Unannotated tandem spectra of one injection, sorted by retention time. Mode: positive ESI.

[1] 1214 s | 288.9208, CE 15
"126.8783","292"|"129.0739","415"|"130.0978","277"|"132.9031","903"|"145.8734","292"|"156.8896","261"|"160.9926","323"|"164.8804","522"|"172.8597","230"|"187.8625","261"|"194.8668","400"|"195.8738","230"|"200.8331","230"|"200.9125","415"|"206.9915","553"|"209.8748","277"|"211.8615","323"|"212.8725","999"|"220.9014","246"|"229.8662","384"|"231.8331","400"|"231.9108","338"|"232.8318","338"|"232.8969","476"|"249.1783","277"|"250.1936","277"|"253.8539","353"|"272.8538","353"

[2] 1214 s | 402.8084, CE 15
"136.0653","659"|"213.8482","568"|"222.2385","500"|"224.8429","477"|"241.8774","477"|"246.8723","613"|"246.8901","795"|"253.8231","885"|"260.7991","636"|"264.8026","520"|"272.0013","681"|"283.8145","500"|"289.8531","613"|"291.8604","545"|"293.8704","500"|"300.7944","500"|"312.0507","522"|"318.8168","726"|"322.8254","772"|"335.7527","659"|"337.7781","500"|"341.7864","500"|"348.8210","704"|"356.7713","568"|"360.7832","568"|"368.9741","704"|"386.7998","500"|"393.4312","999"

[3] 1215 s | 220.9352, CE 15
"117.9167","413"|"132.9019","603"|"133.9104","999"|"142.0662","376"|"162.9069","413"|"179.0799","276"|"193.0798","327"|"206.8956","482"

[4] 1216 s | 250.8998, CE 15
"107.0847","371"|"115.8633","372"|"132.0478","372"|"140.9152","313"|"146.8588","274"|"149.9322","372"|"150.1761","684"|"151.9199","725"|"152.8666","450"|"160.0779","999"|"171.8353","392"|"203.9225","274"

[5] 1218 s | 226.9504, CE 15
"114.9207","274"|"119.0872","723"|"129.0190","294"|"141.9126","294"|"156.8874","999"|"157.8952","431"|"210.9226","274"

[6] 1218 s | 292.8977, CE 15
"100.9326","999"|"115.8963","721"|"116.9289","684"|"135.0994","333"|"136.9717","296"|"164.9296","259"|"172.8636","407"|"174.8909","370"|"184.8847","351"|"189.8703","629"|"193.0314","278"|"201.8787","500"|"203.8674","351"|"204.8297","721"|"207.8812","351"|"209.0114","278"|"209.8748","481"|"215.8320","666"|"216.8315","370"|"225.8916","278"|"227.8847","666"|"229.8324","278"|"234.8222","296"|"234.8988","481"|"235.8654","278"|"244.9289","462"|"250.9126","351"|"276.8980","999"

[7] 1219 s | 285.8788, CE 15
"116.9319","120"|"120.9268","280"|"125.8682","135"|"144.8617","115"|"159.0905","150"|"172.8608","150"|"176.8832","235"|"178.8743","115"|"184.8435","110"|"192.1731","114"|"192.8721","310"|"209.8717","999"|"209.8802","165"|"211.2463","130"|"211.8743","170"|"212.8698","210"|"212.8800","140"|"221.8606","130"|"227.8837","587"|"229.8734","314"|"230.8701","165"|"230.9127","105"|"231.8808","115"|"232.0572","225"|"242.9184","125"|"251.8317","120"|"251.9007","130"|"264.2301","200"

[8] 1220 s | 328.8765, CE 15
"115.0841","430"|"132.9072","442"|"148.0650","299"|"186.9137","645"|"189.8323","299"|"199.8327","322"|"200.8381","322"|"206.8383","275"|"217.8382","466"|"217.8462","406"|"226.8899","358"|"228.8623","287"|"229.8252","322"|"232.8296","896"|"240.8205","310"|"243.9960","334"|"247.1873","322"|"248.8940","442"|"249.8325","382"|"250.8287","632"|"251.8524","358"|"269.8417","609"|"287.8497","999"|"287.8564","386"|"289.8593","468"|"296.7957","334"|"304.1794","454"|"305.8689","334"

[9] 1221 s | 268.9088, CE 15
"132.9043","459"|"140.9600","786"|"160.8876","229"|"177.9879","393"|"185.9236","328"|"190.0340","327"|"191.8756","672"|"192.8707","999"|"197.0931","377"|"207.0418","246"|"208.8877","311"|"209.8623","262"|"209.8718","311"|"209.8876","426"|"212.1290","360"|"212.8712","246"|"222.7413","262"|"227.8812","540"|"230.1192","491"|"230.9364","360"|"252.9465","246"|"254.9509","393"

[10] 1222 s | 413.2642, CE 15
"122.8807","528"|"191.8097","528"|"202.0123","492"|"204.8483","474"|"257.8225","692"|"264.8004","510"|"265.8101","689"|"267.8082","528"|"270.8270","638"|"273.8302","419"|"280.7760","674"|"281.0127","510"|"282.8136","492"|"299.0464","419"|"301.1445","893"|"302.8570","474"|"304.8000","838"|"326.8974","437"|"327.8082","984"|"329.8815","419"|"345.8172","419"|"349.0002","474"|"355.8065","999"|"361.7861","437"|"366.3925","601"|"369.8393","419"|"376.7644","492"|"392.8534","437"

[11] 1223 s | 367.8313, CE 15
"125.1071","430"|"128.8966","369"|"149.0026","414"|"170.0047","323"|"171.8583","323"|"207.8345","353"|"233.8351","461"|"244.7888","522"|"245.7950","476"|"249.8480","446"|"250.0830","400"|"253.8331","415"|"259.7951","615"|"267.8664","507"|"277.8040","353"|"279.8444","461"|"282.8098","645"|"285.7893","353"|"285.8540","400"|"295.8178","999"|"303.8016","476"|"310.1296","476"|"310.8080","815"|"311.7801","400"|"326.0011","430"|"327.8091","522"|"335.7799","384"|"351.8026","400"

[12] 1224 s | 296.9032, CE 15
"113.8632","166"|"116.9293","129"|"127.8870","184"|"149.8204","124"|"166.0973","221"|"171.8583","999"|"173.8696","120"|"181.2358","216"|"189.8688","437"|"190.1003","101"|"191.8624","101"|"192.8707","110"|"192.9647","180"|"193.8952","161"|"201.8878","157"|"203.8295","124"|"204.8376","129"|"207.0534","253"|"209.8648","184"|"210.8796","520"|"218.8601","184"|"222.8752","124"|"229.8785","235"|"234.8656","106"|"235.8715","138"|"255.8786","134"|"263.9258","101"|"276.8555","184"

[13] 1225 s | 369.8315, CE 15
"110.1054","687"|"112.9227","491"|"121.0558","580"|"132.9035","475"|"162.9970","500"|"163.1340","665"|"190.1846","479"|"195.1140","583"|"223.8149","583"|"232.8430","520"|"236.8089","583"|"239.8249","479"|"266.9982","479"|"267.0966","624"|"267.8468","416"|"270.8519","728"|"276.8035","479"|"277.0647","520"|"287.8040","437"|"289.8100","874"|"291.8280","437"|"296.8436","624"|"302.8874","562"|"306.8565","500"|"311.7927","999"|"311.8321","479"|"316.8015","500"|"364.8796","562"

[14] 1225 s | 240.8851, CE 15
"133.9100","565"|"135.1189","217"|"136.9077","376"|"172.8664","999"|"194.9217","478"|"199.8560","333"

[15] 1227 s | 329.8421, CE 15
"113.9651","358"|"116.1082","407"|"140.9148","917"|"151.0236","395"|"167.0338","518"|"173.0258","456"|"175.0194","456"|"187.1526","382"|"190.9057","395"|"198.8722","629"|"199.8323","506"|"203.2023","395"|"215.8242","444"|"221.1794","481"|"231.8198","370"|"232.8276","500"|"232.8331","364"|"234.8454","382"|"240.8789","567"|"250.8368","461"|"260.3215","999"|"266.8833","345"|"268.8417","493"|"269.8371","358"|"271.8305","518"|"275.8498","469"|"290.8601","382"|"293.8370","469"

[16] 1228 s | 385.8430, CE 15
"179.9842","565"|"184.8873","521"|"188.1598","847"|"192.8443","760"|"223.8460","739"|"224.8362","521"|"228.8456","999"|"229.8252","717"|"236.0905","630"|"244.7977","630"|"256.8468","785"|"264.8003","760"|"266.7982","652"|"266.9586","498"|"270.8262","543"|"274.8643","673"|"276.8072","847"|"280.8024","608"|"300.8206","630"|"301.8456","586"|"313.8674","608"|"325.3538","803"|"326.8065","630"|"327.7990","526"|"328.8127","717"|"329.8072","869"|"339.8377","760"|"349.9153","739"

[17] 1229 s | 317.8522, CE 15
"122.9441","738"|"127.8626","566"|"133.9093","338"|"134.9471","400"|"150.9847","369"|"158.8931","307"|"171.8621","569"|"175.8301","661"|"176.8590","522"|"188.9118","307"|"191.8272","292"|"193.8460","461"|"198.9302","412"|"212.8419","522"|"218.1453","292"|"220.8558","338"|"225.2709","492"|"231.8344","353"|"234.1125","369"|"236.8820","307"|"238.8279","615"|"239.8510","369"|"248.8814","983"|"254.8892","999"|"256.8396","353"|"259.0044","353"|"272.8145","292"|"278.8603","400"

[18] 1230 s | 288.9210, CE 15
"112.8994","486"|"135.1211","425"|"158.8469","835"|"172.8617","683"|"173.8661","638"|"184.9049","470"|"192.8698","310"|"193.8886","470"|"198.9295","334"|"199.8173","334"|"205.8574","425"|"210.8696","486"|"211.8648","459"|"211.8744","636"|"212.8738","999"|"212.8835","574"|"216.8597","303"|"221.8892","303"|"226.8331","440"|"227.8510","288"|"229.8696","865"|"229.8828","288"|"231.8423","486"|"232.8299","713"|"232.9768","531"|"255.8741","364"|"270.8148","349"|"276.8437","410"

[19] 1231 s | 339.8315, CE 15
"123.9499","999"|"128.8729","345"|"132.9060","998"|"180.8817","345"|"191.8490","472"|"192.8372","472"|"193.8529","926"|"204.8363","545"|"206.8389","381"|"206.8495","799"|"206.9374","400"|"207.8735","418"|"207.9007","454"|"221.8282","599"|"224.9149","672"|"232.8385","908"|"233.8782","599"|"234.8364","854"|"238.8758","527"|"246.8138","362"|"264.8528","854"|"269.7880","745"|"276.8209","363"|"278.8253","436"|"283.8434","836"|"284.8055","599"|"288.7831","381"|"300.0112","818"

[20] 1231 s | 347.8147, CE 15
"112.8997","237"|"136.0630","695"|"154.0303","186"|"158.9301","313"|"180.8648","246"|"191.8278","186"|"194.8622","407"|"202.8354","474"|"204.8305","622"|"204.8367","999"|"213.8306","381"|"216.8528","229"|"218.8625","373"|"220.8262","390"|"222.8415","711"|"248.8288","312"|"249.8211","254"|"249.8344","548"|"259.8717","237"|"260.8343","203"|"264.7977","313"|"265.8250","339"|"266.8316","940"|"287.8565","220"|"302.8578","237"|"310.8014","288"|"311.8397","296"|"332.3015","220"

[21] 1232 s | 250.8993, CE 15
"113.9610","403"|"132.9063","596"|"134.8931","365"|"151.9213","960"|"167.8615","269"|"167.9223","403"|"172.8624","327"|"179.2166","327"|"194.9090","999"|"200.9510","442"|"234.0585","288"

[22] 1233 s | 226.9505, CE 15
"134.8975","514"|"152.9122","771"|"177.7903","400"|"225.0132","999"

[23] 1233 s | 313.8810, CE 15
"145.1015","341"|"160.9200","999"|"173.8366","911"|"174.8982","392"|"176.9117","253"|"187.8380","519"|"188.0470","253"|"188.8277","392"|"190.0823","417"|"204.8371","253"|"209.8766","379"|"210.8512","291"|"211.8908","430"|"212.8515","253"|"213.8295","316"|"213.8436","303"|"229.9811","354"|"245.8474","544"|"245.8979","253"|"248.8230","278"|"249.8291","683"|"256.8757","253"|"256.8960","493"|"258.8982","291"|"267.1229","291"|"279.8895","367"|"294.8324","354"|"309.1274","430"

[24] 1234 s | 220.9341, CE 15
"132.9060","424"|"133.9113","484"|"162.9626","999"

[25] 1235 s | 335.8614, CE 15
"132.9072","689"|"136.0628","880"|"140.9180","402"|"143.8741","479"|"153.0657","421"|"171.8564","823"|"172.8597","689"|"180.9706","378"|"188.8398","498"|"204.8943","460"|"206.8739","555"|"206.8998","999"|"211.8841","364"|"217.8689","574"|"218.8611","861"|"224.9030","642"|"233.8587","364"|"238.8665","383"|"244.7511","651"|"247.0879","670"|"258.8068","421"|"264.9235","383"|"267.1977","785"|"267.8914","383"|"299.8458","670"|"309.3149","517"|"322.2464","613"|"335.8635","632"

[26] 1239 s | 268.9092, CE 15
"136.9048","306"|"137.0672","387"|"138.9110","342"|"160.8830","387"|"171.8587","306"|"171.9656","306"|"172.0655","692"|"180.8676","367"|"190.8982","714"|"194.8667","571"|"207.9386","693"|"208.9455","693"|"210.8778","999"|"212.0301","632"|"229.8881","938"|"230.8947","530"|"241.1387","306"|"251.8707","387"

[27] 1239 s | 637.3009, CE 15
"158.9653","329"|"205.9828","276"|"256.8991","315"|"331.9319","381"|"412.0882","999"|"412.8395","263"|"414.7578","394"|"416.7456","263"|"431.7076","408"|"432.8537","421"|"437.7523","342"|"439.6757","539"|"448.7381","302"|"449.3118","289"|"462.7484","276"|"466.9586","486"|"475.0835","342"|"476.0369","302"|"476.8062","500"|"483.7259","289"|"489.7276","526"|"499.9837","381"|"507.7252","329"|"507.7656","342"|"563.6196","329"|"579.9439","408"|"598.7889","460"|"635.6542","394"

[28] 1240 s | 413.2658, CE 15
"121.1024","799"|"136.0659","433"|"138.0109","782"|"188.8396","616"|"204.8333","799"|"206.8540","583"|"206.8713","466"|"218.8966","749"|"224.8623","433"|"234.9994","649"|"240.8754","433"|"241.1048","483"|"249.8202","483"|"256.8468","516"|"263.8075","666"|"264.7562","400"|"264.8028","799"|"265.8086","999"|"267.8090","466"|"272.3256","749"|"301.1428","666"|"318.7886","400"|"323.7748","666"|"338.8912","416"|"341.8379","866"|"352.7436","866"|"380.7711","483"|"413.2679","733"

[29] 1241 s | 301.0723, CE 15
"104.0264","158"|"112.8995","475"|"112.9180","233"|"128.8711","999"|"128.8952","183"|"132.8929","158"|"132.9030","158"|"134.8918","208"|"139.1275","275"|"144.8655","240"|"153.9105","225"|"156.0318","250"|"172.8620","341"|"176.8772","208"|"188.1900","166"|"191.8659","158"|"192.0900","225"|"192.8314","158"|"210.8447","216"|"212.8768","183"|"220.8845","166"|"227.8842","225"|"249.8271","300"|"255.8774","233"|"259.1666","350"|"261.8291","275"|"284.8004","175"|"288.1277","158"

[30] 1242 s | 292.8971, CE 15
"128.8704","522"|"128.8752","318"|"131.8826","484"|"132.0658","500"|"138.9332","575"|"157.8841","300"|"173.0819","303"|"185.9466","545"|"192.8193","379"|"198.0771","360"|"200.8350","424"|"207.8753","620"|"209.8698","511"|"214.0055","999"|"214.0719","333"|"228.8884","318"|"229.8817","363"|"231.0460","439"|"231.8671","439"|"232.8646","409"|"233.8626","333"|"234.8198","288"|"236.8289","454"|"251.8363","409"|"260.8844","303"|"260.9012","575"|"271.8514","317"|"277.9440","454"

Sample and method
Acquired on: Waters SYNAPT G2-S
